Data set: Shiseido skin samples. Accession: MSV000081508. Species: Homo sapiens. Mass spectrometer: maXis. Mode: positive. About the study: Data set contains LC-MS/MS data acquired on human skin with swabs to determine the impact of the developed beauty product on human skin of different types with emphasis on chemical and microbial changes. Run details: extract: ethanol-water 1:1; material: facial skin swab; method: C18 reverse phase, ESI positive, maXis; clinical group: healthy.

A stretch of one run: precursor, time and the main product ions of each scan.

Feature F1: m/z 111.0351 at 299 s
strong (>30%): 88.0227 93.9828 97.0275 106.9224 108.0183
medium (5-30%): 97.0906

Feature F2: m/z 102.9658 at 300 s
strong (>30%): 88.0202 97.0277

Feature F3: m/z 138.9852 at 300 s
strong (>30%): 84.9619 102.9703 120.9774
medium (5-30%): 134.9488

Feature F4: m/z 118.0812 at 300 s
strong (>30%): 118.0353 118.0848
medium (5-30%): 118.2163

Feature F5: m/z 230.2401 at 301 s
strong (>30%): 220.9990 221.9617 228.2692

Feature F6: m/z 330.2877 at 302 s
strong (>30%): 294.2759
medium (5-30%): 106.0651 109.0976 217.0681 258.8688 264.2670 268.8743 272.0507 288.2131 292.2341 292.2570 295.2740 296.2824 302.8803 302.9424 312.2903 314.3901
weak (<5%): 160.0153

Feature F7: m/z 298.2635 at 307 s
strong (>30%): 280.2610
medium (5-30%): 133.9704 169.0770 171.1117 196.1111 197.1854 201.0888 202.9981 224.8864 250.2526 251.8757 252.7408 252.9154 253.1434 263.0986 264.2411 281.2641 283.2660 289.9030
weak (<5%): 172.9602 258.8954 262.2440

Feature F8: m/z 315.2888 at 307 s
strong (>30%): 254.2476 255.2542
medium (5-30%): 88.0748 149.0893 176.9548 227.0813 227.1601 269.1030 269.1483 279.2354 280.2590 281.2613 285.1132 287.2603 297.0091 298.2730 304.0358 313.0616 313.2153
weak (<5%): 135.0969 262.8625 299.2795

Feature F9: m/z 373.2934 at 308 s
strong (>30%): 254.2475
medium (5-30%): 255.2505

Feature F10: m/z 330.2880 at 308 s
strong (>30%): 254.2516 294.2772
medium (5-30%): 103.0589 149.0553 194.1311 213.9175 228.2419 231.1407 241.2676 255.2461 264.2650 272.9286 294.9049 295.1572 301.0939 308.1780 308.9211 312.2901 312.9359 313.1972 313.2532 313.3177

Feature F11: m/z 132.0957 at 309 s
strong (>30%): 86.0912 113.9716

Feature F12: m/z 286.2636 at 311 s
strong (>30%): 268.2632
medium (5-30%): 238.2487 269.2672
weak (<5%): 91.0552 96.0759 97.0981 136.1159 184.2024 245.1162 250.2523 258.9053 267.1866

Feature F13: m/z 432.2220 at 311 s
strong (>30%): 119.0844 415.2103
medium (5-30%): 120.0850 125.0171 129.0523 133.0606 135.0777 144.0235 147.1097 206.0426 281.1372 292.3515 298.2719 300.1183 317.1474 325.8119 367.1496 372.1525 383.1602 409.8739 416.2118 421.9555

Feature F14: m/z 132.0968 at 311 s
strong (>30%): 86.0943 113.9628 116.0689

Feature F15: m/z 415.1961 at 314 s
strong (>30%): 119.0853
medium (5-30%): 89.0567 147.0660 163.1085 205.1230 235.1257 252.0884 261.1034 288.8843 302.9435 322.0934 337.1033 338.8741 353.8727 355.4032 375.8474 379.0335 393.8752 413.1449 413.2062 413.2346 413.3459

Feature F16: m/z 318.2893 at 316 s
strong (>30%): 282.2773 300.2883
medium (5-30%): 105.0666 204.8803 213.1073 216.0735 229.1091 232.9086 238.2513 239.1459 243.2172 245.8745 254.2905 257.0617 263.8817 266.9494 270.2629 271.2816 280.9297 295.1822 296.8525 301.1903

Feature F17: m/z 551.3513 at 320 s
strong (>30%): 103.0744 117.0894 133.0846 175.1351 177.1132 195.1140 199.1196 203.1283 238.1402 259.1687 283.1749 296.2092 363.2146 365.8288 422.3656 458.2313 481.9466 512.2616 518.2837 527.9833 547.3315 549.3478

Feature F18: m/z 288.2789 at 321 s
strong (>30%): 125.9753 179.0806 228.0977 229.1155 244.9483 252.2644 264.9113 268.1512 270.2716
medium (5-30%): 90.8594 145.0517 159.1139

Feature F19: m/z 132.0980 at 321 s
strong (>30%): 132.1016
medium (5-30%): 86.0958 113.9653

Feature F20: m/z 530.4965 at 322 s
strong (>30%): 89.0613 103.0730 131.1045 133.0846 177.1135 191.1266 257.1338 409.8914
medium (5-30%): 131.0737 138.0975 168.1031 199.0885 216.1303 221.1426 254.1360 275.0678 304.6885 337.2245 351.8344 392.8293 434.3035 443.2882

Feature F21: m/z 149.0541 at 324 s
strong (>30%): 105.0334
medium (5-30%): 106.0364 142.0598

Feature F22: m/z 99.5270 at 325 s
strong (>30%): 83.4920 90.5255 97.0275
medium (5-30%): 78.8228

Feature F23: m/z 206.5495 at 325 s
strong (>30%): 105.0316 179.0000
medium (5-30%): 194.9341 197.0116 204.0602
weak (<5%): 106.0469 164.1539

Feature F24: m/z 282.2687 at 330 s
strong (>30%): 175.9371 224.1482 245.8919 246.9063 252.2753 262.2494 264.2712 272.1584
medium (5-30%): 195.0956 263.9011

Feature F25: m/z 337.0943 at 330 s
strong (>30%): 209.0534 216.1341 220.9883 227.1240 251.1983 254.8708 255.8795 264.8438 265.0750 266.9683 285.0791 290.9559 305.2012 306.8947 309.9094 312.9777 335.1923 335.2234
medium (5-30%): 211.1396 331.2783

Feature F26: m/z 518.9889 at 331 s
strong (>30%): 133.0863 507.5010
medium (5-30%): 103.0771 124.0841 151.0969 159.1201 240.9834 251.1450 303.0922 391.1615 392.9443 410.9534 436.3329 459.3090 476.3196 480.4845 480.9822 484.2892 498.5881 508.7443 516.5073 517.2785

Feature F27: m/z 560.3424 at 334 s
strong (>30%): 117.0908 121.0841 147.0993 155.0949 159.0713 161.1179 175.1326 177.1078 223.9292 237.0918 358.8325 521.2952 560.3349
medium (5-30%): 102.0674 222.1436 348.8580 355.2418 360.8350 375.1836 484.8018 508.0481 558.7083

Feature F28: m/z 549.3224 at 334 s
strong (>30%): 89.0588 117.0905 133.0882 147.1077 155.0967 221.1357 224.1193 382.1645 416.9908 432.2768 519.5006 546.3257 547.3638
medium (5-30%): 167.0942 211.1394 233.1868 285.1807 371.2568 389.1881 488.5021 524.8213 534.8203

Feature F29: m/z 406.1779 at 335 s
strong (>30%): 388.1824
medium (5-30%): 93.0661 109.0938 204.9460 249.1418 250.1020 280.1980 294.2144 300.0891 315.1802 333.8503 358.0001 359.2361 377.0385 386.2750 388.3265 389.1821 389.2240 390.1735 403.7495 404.1941 404.2825

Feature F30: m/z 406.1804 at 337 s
strong (>30%): 388.1844
medium (5-30%): 156.0664 165.0911 193.9822 231.0526 253.1442 255.2152 278.0076 292.0534 307.2127 314.2505 328.2205 332.2635 346.9381 350.8949 352.8654 353.1720 368.8711 388.2686 388.8982 389.1831 390.1822

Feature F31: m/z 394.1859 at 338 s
strong (>30%): 123.0780 150.0517 160.1181 230.8683 259.2033 268.1384 279.1329 286.9972 288.3438 330.8365 331.1476 371.1534 384.0301 384.8599 388.1838 391.7151 392.2225
medium (5-30%): 192.8049 275.9201 375.2400 383.2234

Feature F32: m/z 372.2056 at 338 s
strong (>30%): 162.0172
medium (5-30%): 146.0353 202.1012 215.0594 217.1921 222.1121 254.2426 268.2720 292.9148 333.1769 345.2240 351.1533 352.9779 366.9558 370.1977
weak (<5%): 309.2464 331.2410 368.4281

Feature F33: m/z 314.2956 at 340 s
strong (>30%): 296.2941
medium (5-30%): 111.1191 125.0989 149.0563 253.2057 277.2134 290.9672 294.2011 296.1295 297.2943
weak (<5%): 202.9970 267.2830

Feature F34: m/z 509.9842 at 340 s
strong (>30%): 131.0735 177.1160 498.4899 507.4975 507.8098 507.9925
medium (5-30%): 89.0627 117.0874 125.0962 137.0955 211.1292 265.0788 270.9583 301.9109 327.9144 387.1878 396.0886 415.8971 453.8578 453.9466 471.2839 508.3443

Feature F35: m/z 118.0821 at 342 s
strong (>30%): 118.0856
medium (5-30%): 99.9879 100.0204

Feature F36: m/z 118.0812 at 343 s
strong (>30%): 99.2413

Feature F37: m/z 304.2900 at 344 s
strong (>30%): 91.0524 212.2361
medium (5-30%): 133.1005 158.0760 193.0367 199.0690 213.2381 221.1082 242.0641 248.1381 261.0537 261.1871 281.2152 285.2753 292.9282 296.9218 301.1409 302.6881

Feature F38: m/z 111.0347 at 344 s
strong (>30%): 88.0240 91.0272 99.0141 100.0316 109.0345
medium (5-30%): 89.1123 96.0109

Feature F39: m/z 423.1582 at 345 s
strong (>30%): 405.1603
medium (5-30%): 277.0092 369.1385 387.1504 406.1643 407.1548 421.1424
weak (<5%): 105.0742 124.1107 222.9697 233.1166 291.2023 305.1548 351.1214 367.1053 370.1494 381.0908 382.6795 386.8794 403.1182 407.8914 416.9860

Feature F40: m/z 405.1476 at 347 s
strong (>30%): 99.1171 240.9788 252.9154 270.2437 271.9256 369.1392 387.1492 388.2955 388.9132 403.0040 403.2485
medium (5-30%): 196.9173 221.1512 263.1825 277.0057 305.0431 316.0596 353.1210 360.1815 368.1524 374.6774 385.2543

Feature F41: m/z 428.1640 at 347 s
strong (>30%): 387.1466 405.1621 423.1727
medium (5-30%): 96.0516 165.0873 259.0442 263.9948 283.1175 284.9612 296.3003 297.3033 321.0302 369.1472 370.1405 378.0028 398.2140 405.0895 406.1596 408.1635 409.1454 422.1345 424.1708

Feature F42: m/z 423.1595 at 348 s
strong (>30%): 405.1630
medium (5-30%): 269.9221 279.0358 351.1357 356.8969 369.1409 381.2142 387.1496 402.2182 405.3980 406.1642 407.1002
weak (<5%): 213.0393 224.8918 274.0168 322.1539 335.1190 362.8729 371.1485 407.1742 408.1554 421.3045

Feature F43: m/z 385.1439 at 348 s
strong (>30%): 367.1461
medium (5-30%): 216.1332 225.1505 241.1456 243.1368 261.1408 279.1807 287.1887 288.1871 293.1704 296.2976 305.1966 323.2082 332.8567 367.8694 368.1592 368.8870 369.1426 371.0199 378.6704 383.0921 383.2359

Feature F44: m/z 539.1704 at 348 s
strong (>30%): 101.0646 131.0693 133.0846 166.0926 173.0984 177.1206 209.1333 229.0899 264.8432 265.1520 328.3503 337.1000 350.2158 353.2210 361.0255 363.2861 473.7961 482.7109 493.8561 514.9061 523.3759 536.3101

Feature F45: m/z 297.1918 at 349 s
strong (>30%): 95.0845 189.1086 193.1091 222.1024 243.2143 243.8913 277.2237 295.0100

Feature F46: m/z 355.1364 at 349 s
strong (>30%): 142.9419 190.9487 212.9186 215.0394 239.1730 241.1748 297.1960 319.1812 321.1528 337.1364 339.1786 352.2422 353.1726
medium (5-30%): 289.3378

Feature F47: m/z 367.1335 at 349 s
strong (>30%): 205.1042 252.0866 259.1546 261.1768 279.1859 287.1866 288.1938 305.1997 329.1986 331.2146 349.1331 365.1337
medium (5-30%): 221.1534 243.1619 249.1899 266.9492 268.9852 280.1857 289.2176 323.2048 325.1391 363.1379

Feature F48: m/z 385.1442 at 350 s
strong (>30%): 367.1443
medium (5-30%): 109.0261 129.0639 135.0231 222.9282 225.1544 235.1054 244.1635 254.2543 259.1568 261.1677 269.1777 287.1905 289.9607 305.1997 306.1700 323.2167 324.2152 329.1378 349.1284 368.1529 370.9195

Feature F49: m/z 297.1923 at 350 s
strong (>30%): 100.0515 254.2923 278.9427 280.2378 284.0767

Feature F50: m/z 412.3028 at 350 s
strong (>30%): 395.2931
medium (5-30%): 113.0675 159.0750 183.0643 194.1211 219.0513 230.8795 310.0349 340.1523 367.1426 370.1422 381.1568 385.1536 389.1703 392.3112 396.2938 397.3188 401.0041 406.1752 410.2562
weak (<5%): 260.9131 328.8132

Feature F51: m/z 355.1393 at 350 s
strong (>30%): 95.0900 142.9460 208.9597 223.1372 248.1739 255.0973 290.8955 293.1749 312.8939 333.1974 338.1995 343.8828 353.2058
medium (5-30%): 340.8090

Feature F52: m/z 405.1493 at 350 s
strong (>30%): 187.0031 202.1766 216.9725 270.2335 272.8383 298.3018 299.3038 300.3075 303.1587 334.8773 349.1247 350.2422 350.8427 353.1964 359.1255 367.1133 367.1469 369.1387 385.1521 387.1497 388.1578 403.2795

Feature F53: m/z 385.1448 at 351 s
strong (>30%): 287.1860 367.1511
medium (5-30%): 115.0865 155.1074 163.1104 171.0496 195.1299 259.1643 261.1777 264.1572 269.2413 279.1759 303.1638 305.0844 305.2013 308.9821 341.2368 359.2381 367.2514 369.3616 374.7039 377.8752

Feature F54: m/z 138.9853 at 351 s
strong (>30%): 84.9588 102.9675 120.9801 127.0144
medium (5-30%): 94.0620 102.9968

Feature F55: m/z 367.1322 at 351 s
strong (>30%): 92.0564 117.0867 174.9713 241.1414 241.1957 243.1651 261.1814 269.1833 279.1966 281.9248 301.8301 305.1917 337.3847 345.1688 345.7989 351.2598
medium (5-30%): 223.1366 273.1581 287.1932 302.2451 349.0663

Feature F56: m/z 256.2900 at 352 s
strong (>30%): 97.0982 135.1148 143.1134 144.0000 167.1410 204.0146 209.1810 219.2026 241.7405 243.0454 245.9019
medium (5-30%): 213.1461

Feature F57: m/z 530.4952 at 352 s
strong (>30%): 87.0599 95.0093 103.0773 133.0874 137.1052 146.0999 175.0957 283.1777 300.2975 321.9709 338.2361 376.1697 432.2375 433.7707 441.2516 476.3634 479.1715 502.8247 507.5039 527.6889
medium (5-30%): 255.1203 339.9589

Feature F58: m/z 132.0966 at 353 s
strong (>30%): 113.9658

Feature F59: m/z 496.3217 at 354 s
strong (>30%): 184.0751
medium (5-30%): 89.0619 125.0946 133.0941 147.1043 177.1103 185.0735 195.1201 281.1953 305.1766 313.1784 344.0327 355.2886 356.8720 368.8740 376.7966 388.8040 407.8484 419.2486 475.7070 478.3363 493.3114

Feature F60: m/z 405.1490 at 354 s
strong (>30%): 202.0903 277.0060 351.1304 369.1412 369.8832 370.1369 387.1454
medium (5-30%): 123.0859 171.1023 176.1455 194.0257 241.9402 274.8861 289.9785 305.0908 320.8832 368.8805 370.8922 373.1906 382.2136 385.2234 388.1513

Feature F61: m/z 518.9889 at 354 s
strong (>30%): 395.4782 459.2442 498.4845 507.4942 517.3356
medium (5-30%): 113.1011 150.9654 248.9978 261.1845 281.1077 320.1842 335.1395 364.9272 376.8340 385.8488 386.4777 410.8423 418.7279 446.8466 468.8134 499.1016 512.9662

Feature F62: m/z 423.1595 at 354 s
strong (>30%): 351.1287 369.1352 387.1486 405.1624
medium (5-30%): 158.0817 161.1329 212.0615 221.1397 228.9837 231.9729 235.1475 312.1719 313.3426 323.8480 363.1895 380.8664 387.4541 388.1537 405.0872 406.1630 407.1641 418.2588

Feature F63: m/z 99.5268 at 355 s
strong (>30%): 88.0222 99.5285
medium (5-30%): 96.0117
